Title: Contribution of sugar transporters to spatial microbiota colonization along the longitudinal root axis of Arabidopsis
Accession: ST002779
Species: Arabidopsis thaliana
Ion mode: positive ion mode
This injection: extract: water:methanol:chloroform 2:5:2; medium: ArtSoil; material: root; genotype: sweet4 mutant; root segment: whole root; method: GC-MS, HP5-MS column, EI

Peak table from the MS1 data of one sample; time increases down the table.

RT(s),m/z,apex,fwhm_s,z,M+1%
1435,170.0,2.1e3,2,-,-
1435,168.0,2.1e3,2,-,-
1435,248.2,2.0e3,2,-,-
1435,242.1,1.9e3,2,-,-
1435,152.0,1.6e3,3,-,-
1435,180.0,1.5e3,3,-,-
1435,285.1,1.4e3,3,-,-
1435,368.3,4.9e3,2,1,34
1435,241.2,4.8e3,2,-,-
1435,92.0,4.2e3,3,-,-
1435,395.4,3.2e3,2,-,-
1435,367.3,3.2e3,2,-,-
1435,80.1,3.2e3,2,-,-
1435,289.2,2.7e3,2,-,-
1435,315.1,2.4e3,4,-,-
1435,243.1,2.3e3,3,-,-
1435,250.1,2.1e3,3,-,-
1435,154.0,1.9e3,5,-,-
1435,166.0,1.6e3,4,-,-
1436,86.1,1.8e3,3,-,-
1436,212.1,1.6e3,2,-,-
1440,215.1,1.6e3,3,-,-
1458,204.1,4.0e3,10,-,-
1461,356.0,1.5e3,22,-,-
1462,295.0,1.5e3,5,-,-
1480,231.0,1.5e3,4,-,-
1480,295.1,9.3e3,3,-,-
1480,431.1,5.0e3,3,1,40
1480,504.1,3.5e3,3,-,-
1480,401.0,2.6e3,3,-,-
1480,324.9,2.3e3,4,1,33
1480,279.0,2.3e3,3,-,-
1480,297.1,2.2e3,3,-,-
1480,319.1,2.1e3,3,-,-
1480,341.0,9.6e3,4,1,34
1480,129.0,5.4e3,4,-,-
1480,369.1,4.7e3,3,-,-
1480,415.0,3.1e3,4,-,-
1480,219.1,2.7e3,4,-,-
1480,206.1,2.6e3,4,-,-
1480,145.0,1.9e3,4,-,-
1480,503.1,6.3e3,3,-,-
1480,218.1,4.6e3,4,-,-
1480,437.2,4.5e3,3,-,-
1480,169.0,3.8e3,3,-,-
1480,296.1,3.4e3,3,-,-
1480,189.0,2.1e3,5,-,-
1480,204.1,1.0e4,3,-,-
1480,205.0,4.4e3,4,-,-
1480,243.1,2.9e3,3,1,27
1480,438.2,2.4e3,3,-,-
1480,143.0,1.8e3,5,-,-
1480,230.0,1.5e3,4,-,-
1481,271.1,3.8e3,3,1,27
1481,451.2,3.0e3,3,1,44
1481,370.1,2.0e3,3,-,-
1481,155.0,1.5e3,4,-,-
1481,505.1,2.1e3,3,-,-
1481,157.0,1.8e3,5,-,-
1496,71.1,4.0e3,5,-,-
1496,99.1,1.5e3,4,-,-
1497,179.0,4.7e3,3,-,-
1497,236.1,4.4e3,3,-,-
1497,238.0,2.4e3,3,-,-
1497,219.0,4.5e3,3,-,-
1497,237.0,1.9e3,3,-,-
1497,156.1,1.7e3,1,-,-
1497,85.0,3.2e3,6,-,-
1497,97.0,3.2e3,39,-,-
1497,488.4,2.5e3,3,1,37
1509,96.9,2.7e3,7,-,-
1516,88.9,1.6e3,52,-,-
1517,97.0,2.7e3,11,-,-
1526,130.0,2.3e3,10,-,-
1526,145.0,2.0e3,10,-,-
1527,82.0,1.7e3,57,-,-
1527,129.0,6.7e3,8,-,-
1527,385.3,2.0e3,6,-,-
1528,313.1,1.8e3,9,-,-
1545,97.0,3.2e3,26,-,-
1549,219.0,2.0e3,8,-,-
1549,145.0,1.8e3,6,-,-
1549,357.1,4.2e3,4,-,-
1550,503.2,4.1e3,4,1,48
1550,431.1,3.5e3,3,1,33
1550,415.0,2.5e3,4,1,38
1550,429.1,1.1e4,3,1,46
1550,324.9,1.7e3,5,-,-
1550,369.1,3.5e3,4,-,-
1550,342.0,2.3e3,6,-,-
1550,295.1,7.0e3,4,1,33
1550,401.0,1.7e3,4,-,-
1551,284.0,1.6e3,4,-,-
1552,87.0,1.9e3,53,-,-
1555,81.1,1.7e3,1,-,-
1556,316.2,6.0e3,3,-,-
1556,175.1,3.0e3,5,-,-
1593,219.0,2.6e3,4,1,23
1593,576.4,1.6e3,3,-,-
1600,183.1,1.9e3,4,-,-
